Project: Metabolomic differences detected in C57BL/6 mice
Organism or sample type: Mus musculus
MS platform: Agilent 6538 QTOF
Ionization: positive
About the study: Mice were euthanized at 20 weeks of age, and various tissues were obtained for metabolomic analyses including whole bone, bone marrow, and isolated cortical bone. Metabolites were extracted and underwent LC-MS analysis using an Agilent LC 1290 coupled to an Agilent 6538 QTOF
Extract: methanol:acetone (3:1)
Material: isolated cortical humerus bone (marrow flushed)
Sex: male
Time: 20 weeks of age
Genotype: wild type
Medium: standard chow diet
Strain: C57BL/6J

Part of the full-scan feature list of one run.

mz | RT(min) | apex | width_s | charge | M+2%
786.494 | 4.82 | 3.2e4 | 16 | 1 | -
442.295 | 4.82 | 2.5e4 | 10 | 1 | -
464.278 | 4.82 | 1.1e4 | 8 | - | -
229.149 | 4.84 | 2.7e4 | 16 | - | -
728.547 | 4.84 | 2.1e4 | 12 | 1 | -
782.481 | 4.84 | 1.8e4 | 8 | 2 | -
762.492 | 4.84 | 1.7e4 | 18 | 1 | -
796.572 | 4.84 | 1.0e4 | 8 | - | -
740.517 | 4.86 | 3.9e4 | 14 | - | -
726.530 | 4.86 | 2.9e4 | 15 | 1 | -
136.110 | 4.86 | 2.5e4 | 74 | - | -
700.519 | 4.86 | 2.5e4 | 10 | 1 | -
754.561 | 4.86 | 1.8e4 | 16 | 1 | -
486.317 | 4.86 | 1.3e4 | 4 | 1 | -
727.542 | 4.86 | 1.1e4 | 11 | - | -
406.214 | 4.88 | 5.4e4 | 10 | 2 | -
742.525 | 4.88 | 2.5e4 | 10 | 1 | -
789.433 | 4.88 | 2.4e4 | 7 | - | -
702.536 | 4.88 | 2.2e4 | 11 | 1 | -
460.262 | 4.88 | 1.6e4 | 38 | 1 | -
774.998 | 4.88 | 1.4e4 | 11 | 1 | -
805.411 | 4.88 | 1.3e4 | 8 | - | -
744.545 | 4.91 | 6.1e4 | 8 | 1 | -
716.515 | 4.91 | 2.6e4 | 8 | 1 | -
730.566 | 4.91 | 1.3e4 | 12 | 1 | 30
137.106 | 4.91 | 1.3e4 | 91 | - | -
760.477 | 4.93 | 2.1e4 | 10 | 2 | -
718.528 | 4.93 | 2.0e4 | 8 | 1 | 12
768.969 | 4.93 | 1.0e4 | 11 | - | -
164.024 | 4.95 | 2.2e4 | 10 | - | -
152.115 | 4.95 | 1.5e4 | 91 | 1 | -
179.997 | 4.95 | 1.1e4 | 12 | - | -
124.082 | 4.97 | 1.5e6 | 99 | 1 | -
138.097 | 4.97 | 1.1e5 | 35 | 1 | -
796.503 | 5.04 | 1.7e4 | 10 | 2 | -
804.493 | 5.04 | 1.3e4 | 10 | 2 | -
833.464 | 5.11 | 2.1e4 | 10 | - | -
428.227 | 5.13 | 3.9e4 | 10 | 2 | -
782.491 | 5.13 | 1.3e4 | 10 | 2 | -
160.031 | 5.18 | 2.2e4 | 12 | 1 | -
116.069 | 5.20 | 3.7e4 | 12 | 1 | -
818.522 | 5.25 | 1.4e4 | 8 | 2 | -
836.529 | 5.27 | 3.5e4 | 19 | 1 | -
812.533 | 5.27 | 1.8e4 | 22 | 1 | -
343.287 | 5.27 | 1.1e4 | 11 | 1 | -
804.503 | 5.32 | 1.2e4 | 8 | 2 | -
450.237 | 5.38 | 3.4e4 | 10 | 2 | -
788.534 | 5.38 | 1.3e4 | 22 | 1 | -
877.485 | 5.38 | 1.2e4 | 8 | 1 | 17
158.114 | 5.41 | 2.9e4 | 15 | 1 | -
144.099 | 5.45 | 4.8e4 | 15 | 1 | -
133.928 | 5.45 | 1.9e4 | 42 | - | -
191.038 | 5.47 | 2.2e4 | 22 | - | -
135.923 | 5.47 | 1.3e4 | 45 | - | -
466.326 | 5.54 | 1.7e4 | 11 | 1 | -
140.066 | 5.56 | 3.6e4 | 14 | 1 | -
156.039 | 5.56 | 1.7e4 | 15 | - | -
464.308 | 5.56 | 1.5e4 | 10 | 1 | -
118.082 | 5.59 | 4.4e5 | 15 | 1 | 1
438.289 | 5.61 | 4.8e4 | 8 | 1 | -
472.247 | 5.61 | 4.0e4 | 7 | 2 | -
460.270 | 5.61 | 1.1e4 | 8 | 1 | -
385.267 | 5.61 | 1.0e4 | 11 | 1 | -
526.282 | 5.63 | 1.2e5 | 11 | 1 | -
502.284 | 5.63 | 4.7e4 | 11 | 1 | -
548.264 | 5.63 | 2.3e4 | 8 | - | -
524.265 | 5.63 | 1.1e4 | 11 | 1 | -
528.302 | 5.66 | 1.8e4 | 11 | 1 | -
478.282 | 5.70 | 1.9e4 | 14 | 1 | -
504.297 | 5.70 | 1.8e4 | 11 | 1 | -
482.314 | 5.72 | 6.9e4 | 10 | 1 | 5
480.300 | 5.72 | 3.0e4 | 10 | 1 | -
478.290 | 5.72 | 1.9e4 | 10 | - | -
454.283 | 5.75 | 3.6e4 | 8 | 1 | 6
909.534 | 5.79 | 3.4e4 | 15 | 1 | 26
627.526 | 5.81 | 3.2e4 | 15 | 1 | 18
887.554 | 5.81 | 1.2e4 | 16 | 1 | 26
494.264 | 5.84 | 3.6e4 | 8 | 2 | -
878.557 | 5.88 | 3.7e4 | 7 | 1 | -
449.146 | 5.88 | 1.1e4 | 15 | 1 | -
473.140 | 5.93 | 9.5e4 | 16 | 1 | 4
138.097 | 5.93 | 7.8e4 | 61 | 1 | -
495.123 | 5.93 | 2.7e4 | 14 | - | -
451.160 | 5.95 | 1.1e5 | 16 | 1 | 4
790.566 | 5.95 | 5.8e4 | 12 | 1 | -
854.560 | 5.95 | 4.2e4 | 8 | 1 | -
496.215 | 5.95 | 1.3e4 | 8 | - | -
612.046 | 5.95 | 1.1e4 | 7 | - | -
834.589 | 5.97 | 5.3e5 | 7 | 1 | 22
832.571 | 5.97 | 2.4e5 | 7 | 1 | -
856.574 | 5.97 | 7.5e4 | 8 | 1 | 32
852.538 | 5.97 | 3.4e4 | 7 | 1 | -
452.158 | 5.97 | 2.3e4 | 18 | 1 | -
506.353 | 5.97 | 1.7e4 | 15 | 1 | -
860.602 | 5.97 | 1.1e4 | 8 | 1 | -
830.555 | 6.00 | 2.8e5 | 8 | 1 | -
818.591 | 6.00 | 3.7e4 | 11 | 1 | -
820.602 | 6.00 | 3.5e4 | 8 | 1 | -
766.569 | 6.00 | 1.9e4 | 5 | - | -
385.165 | 6.00 | 1.4e4 | 10 | - | -
835.021 | 6.00 | 1.1e4 | 7 | - | -
806.556 | 6.02 | 2.1e6 | 8 | 1 | 28
810.591 | 6.02 | 3.7e5 | 8 | 1 | 21
828.542 | 6.02 | 3.3e5 | 8 | 1 | -
794.591 | 6.02 | 1.3e5 | 10 | 1 | -
844.516 | 6.02 | 2.8e4 | 8 | 1 | -
886.502 | 6.02 | 1.5e4 | 8 | 1 | 55
431.746 | 6.02 | 1.4e4 | 8 | 2 | -
826.531 | 6.02 | 1.3e4 | 5 | 1 | -
836.029 | 6.02 | 1.0e4 | 5 | 1 | -
782.559 | 6.04 | 9.2e5 | 8 | 1 | -
804.542 | 6.04 | 2.0e5 | 8 | 1 | -
792.582 | 6.04 | 9.1e4 | 8 | 1 | -
796.611 | 6.04 | 6.9e4 | 8 | 1 | -
816.573 | 6.04 | 2.3e4 | 11 | 1 | -
802.531 | 6.04 | 1.5e4 | 10 | 1 | -
361.163 | 6.04 | 1.0e4 | 8 | - | -
768.583 | 6.06 | 2.2e5 | 8 | 1 | -
778.526 | 6.06 | 2.7e4 | 11 | 1 | -
786.592 | 6.09 | 4.9e5 | 7 | 1 | 29
784.574 | 6.09 | 4.3e5 | 8 | 1 | -
516.277 | 6.09 | 3.6e4 | 7 | 2 | -
770.599 | 6.11 | 1.3e5 | 5 | 1 | -
772.609 | 6.11 | 8.9e4 | 7 | 1 | 26
337.161 | 6.11 | 1.6e4 | 10 | 1 | -
504.336 | 6.11 | 1.5e4 | 10 | 1 | -
758.560 | 6.13 | 1.2e6 | 8 | 1 | -
760.572 | 6.13 | 9.2e5 | 8 | 1 | 14
780.546 | 6.13 | 2.2e5 | 8 | 1 | -
407.744 | 6.13 | 1.5e4 | 8 | 2 | -
840.511 | 6.13 | 1.2e4 | 7 | 1 | -
339.176 | 6.13 | 1.1e4 | 8 | - | -
788.026 | 6.13 | 1.0e4 | 4 | 1 | -
744.582 | 6.16 | 2.9e5 | 8 | 1 | -
746.596 | 6.16 | 2.6e5 | 7 | 1 | -
732.542 | 6.16 | 2.3e5 | 7 | 1 | -
756.540 | 6.16 | 1.3e5 | 8 | 1 | -
478.320 | 6.16 | 6.3e4 | 16 | 1 | 6
766.560 | 6.16 | 5.5e4 | 8 | 1 | -
754.523 | 6.16 | 4.9e4 | 8 | 1 | -
730.529 | 6.16 | 4.4e4 | 7 | 1 | -
734.557 | 6.18 | 5.0e5 | 7 | 1 | 11
718.565 | 6.18 | 5.6e4 | 8 | 1 | -
740.545 | 6.18 | 1.0e4 | 8 | 1 | -
749.611 | 6.18 | 1.0e4 | 5 | - | -
720.580 | 6.20 | 1.7e5 | 5 | 1 | 10
742.562 | 6.20 | 3.3e4 | 8 | 1 | -
728.509 | 6.20 | 1.4e4 | 8 | 1 | -
706.534 | 6.22 | 6.1e4 | 11 | 1 | 13
692.552 | 6.22 | 1.6e4 | 7 | 1 | -
538.293 | 6.29 | 3.8e4 | 10 | 2 | -
427.292 | 6.34 | 1.8e4 | 8 | 1 | -
853.574 | 6.34 | 1.7e4 | 7 | 1 | 38
100.953 | 6.38 | 4.6e4 | 150 | - | -
124.963 | 6.40 | 2.5e4 | 132 | 1 | 50
560.300 | 6.52 | 2.8e4 | 8 | 2 | -
435.302 | 6.56 | 2.4e4 | 8 | 2 | -
398.332 | 6.56 | 1.8e4 | 8 | - | -
436.304 | 6.56 | 1.0e4 | 10 | 2 | -
813.673 | 6.59 | 1.5e5 | 7 | 1 | -
811.661 | 6.59 | 1.1e5 | 8 | 1 | -
835.654 | 6.59 | 3.4e4 | 8 | 1 | -
833.645 | 6.59 | 2.4e4 | 8 | 1 | -
434.801 | 6.59 | 1.6e4 | 8 | - | -
433.294 | 6.59 | 1.6e4 | 7 | 2 | -
787.655 | 6.61 | 3.9e4 | 8 | 1 | 17
809.641 | 6.61 | 1.4e4 | 8 | - | -
731.601 | 6.68 | 4.2e4 | 5 | 1 | 14
753.577 | 6.68 | 1.4e4 | 7 | 1 | 11
703.569 | 6.70 | 2.9e5 | 7 | 1 | -
725.546 | 6.70 | 7.3e4 | 7 | 1 | -
343.281 | 6.70 | 3.1e4 | 7 | 2 | -
184.070 | 6.70 | 3.0e4 | 14 | 1 | -
370.241 | 6.70 | 2.1e4 | 8 | 2 | -
380.246 | 6.70 | 1.8e4 | 5 | 2 | -
138.097 | 6.72 | 4.0e4 | 11 | - | -
582.319 | 6.72 | 2.3e4 | 10 | 2 | -
264.262 | 6.72 | 1.5e4 | 10 | - | -
379.744 | 6.72 | 1.4e4 | 8 | - | -
379.243 | 6.75 | 1.5e4 | 8 | - | -
131.927 | 6.79 | 2.9e4 | 101 | - | -
276.094 | 6.79 | 2.3e4 | 10 | 1 | -
480.338 | 6.88 | 1.3e4 | 7 | 1 | -
118.907 | 6.88 | 1.2e4 | 91 | - | -
568.330 | 6.93 | 3.3e5 | 8 | 1 | -
590.311 | 6.93 | 9.3e4 | 8 | 1 | 13
570.346 | 6.93 | 4.2e4 | 10 | 1 | 13
604.326 | 6.93 | 1.7e4 | 8 | 2 | -
303.643 | 6.95 | 1.8e4 | 7 | 2 | -
566.317 | 6.95 | 1.7e4 | 8 | 1 | -
240.095 | 6.95 | 1.3e4 | 14 | 1 | -
524.361 | 6.97 | 2.5e5 | 7 | 1 | 5
546.344 | 6.97 | 8.7e4 | 7 | 1 | -
544.330 | 6.97 | 8.1e4 | 7 | 1 | -
281.658 | 6.97 | 2.1e4 | 8 | 2 | -
522.348 | 7.00 | 1.0e5 | 7 | 1 | -
312.021 | 7.00 | 3.0e4 | 12 | - | -
280.649 | 7.00 | 1.0e4 | 8 | 2 | -
520.331 | 7.02 | 9.8e4 | 8 | 1 | -
312.027 | 7.02 | 3.7e4 | 15 | - | -
542.311 | 7.02 | 2.6e4 | 12 | 1 | -
314.027 | 7.02 | 1.5e4 | 10 | - | -
111.510 | 7.02 | 1.0e4 | 7 | - | -
496.331 | 7.04 | 7.0e5 | 7 | 1 | 5
518.318 | 7.04 | 1.8e5 | 7 | 1 | -
104.104 | 7.04 | 1.6e5 | 14 | 1 | -
267.642 | 7.04 | 7.1e4 | 7 | 2 | -
148.529 | 7.04 | 1.6e4 | 8 | - | -
534.291 | 7.04 | 1.5e4 | 8 | - | -
515.306 | 7.04 | 1.2e4 | 7 | - | -
580.281 | 7.04 | 1.1e4 | 8 | 1 | -
596.257 | 7.04 | 1.1e4 | 8 | - | -
494.319 | 7.06 | 2.0e4 | 8 | 1 | -
508.366 | 7.11 | 3.7e4 | 7 | 1 | -
510.383 | 7.11 | 1.7e4 | 5 | 1 | -
626.342 | 7.13 | 1.2e4 | 7 | 2 | -
482.353 | 7.18 | 9.0e4 | 5 | - | -
504.336 | 7.18 | 1.9e4 | 5 | 1 | -
220.100 | 7.18 | 1.3e4 | 23 | 1 | -
138.097 | 7.43 | 3.2e4 | 35 | - | -
214.915 | 7.49 | 1.5e4 | 86 | - | -
188.914 | 7.70 | 2.1e4 | 102 | - | -
110.067 | 7.77 | 1.9e4 | 68 | - | -
230.884 | 7.77 | 1.2e4 | 124 | - | -
101.948 | 7.79 | 6.8e4 | 800 | - | -
238.997 | 8.04 | 1.1e4 | 30 | 1 | -
138.097 | 8.13 | 2.7e4 | 42 | - | -
122.961 | 8.33 | 8.3e4 | 272 | - | -
113.961 | 8.36 | 1.2e4 | 218 | - | -
112.954 | 8.49 | 1.0e4 | 198 | - | -
109.940 | 8.61 | 8.9e4 | 266 | - | -
138.101 | 8.70 | 2.2e4 | 15 | - | -
138.097 | 9.11 | 2.4e4 | 46 | - | -
104.104 | 9.27 | 2.2e4 | 10 | 1 | -
124.086 | 10.04 | 2.3e5 | 63 | - | -
124.082 | 10.42 | 2.2e5 | 10 | - | -
124.082 | 10.97 | 1.8e5 | 15 | - | -
124.086 | 11.51 | 1.7e5 | 14 | - | -
124.086 | 11.81 | 1.5e5 | 53 | - | -
138.097 | 11.99 | 1.3e4 | 41 | - | -
138.097 | 12.60 | 1.1e4 | 99 | - | -
124.082 | 13.15 | 1.2e5 | 48 | - | -
124.086 | 13.72 | 1.0e5 | 14 | - | -
124.082 | 14.35 | 1.0e5 | 163 | - | -
124.086 | 17.73 | 3.3e4 | 7 | - | -
113.006 | 17.73 | 1.1e4 | 177 | - | -
106.001 | 17.80 | 6.8e4 | 439 | - | -
140.956 | 18.57 | 1.0e4 | 253 | - | -
131.999 | 18.60 | 2.1e4 | 289 | - | -
104.005 | 18.71 | 3.1e4 | 287 | - | -
109.940 | 18.91 | 1.1e5 | 218 | 1 | -
112.954 | 18.96 | 1.4e4 | 202 | - | -
122.961 | 19.10 | 9.3e4 | 225 | - | -
113.961 | 19.21 | 1.5e4 | 206 | - | -
124.082 | 19.41 | 1.9e4 | 37 | - | -
124.086 | 19.64 | 1.7e4 | 15 | 1 | -
124.086 | 20.64 | 1.9e4 | 37 | - | -
124.082 | 20.80 | 1.9e4 | 33 | - | -
124.086 | 21.07 | 1.8e4 | 7 | - | -
107.965 | 22.12 | 5.0e4 | 31 | - | -
147.087 | 22.16 | 1.2e4 | 35 | - | -
124.082 | 22.18 | 1.8e6 | 23 | 1 | -
138.097 | 22.21 | 2.0e5 | 27 | 1 | -
166.128 | 22.23 | 2.0e4 | 29 | - | -
152.115 | 22.25 | 2.7e4 | 25 | 1 | -
217.103 | 22.27 | 1.0e4 | 12 | - | -
217.097 | 22.32 | 1.2e4 | 42 | - | -
243.936 | 22.52 | 1.3e4 | 57 | - | -
284.326 | 22.55 | 1.4e4 | 52 | 1 | -
137.106 | 22.71 | 1.7e4 | 89 | - | -
200.945 | 22.80 | 1.3e4 | 30 | - | -
216.918 | 22.82 | 2.3e4 | 99 | - | -
200.950 | 22.82 | 1.2e4 | 10 | - | -
138.101 | 22.86 | 6.4e4 | 10 | - | -
137.110 | 23.36 | 1.3e4 | 10 | - | -
362.924 | 23.45 | 2.0e4 | 56 | - | -
702.850 | 23.59 | 1.3e4 | 54 | - | -
362.924 | 23.84 | 1.4e4 | 19 | - | -
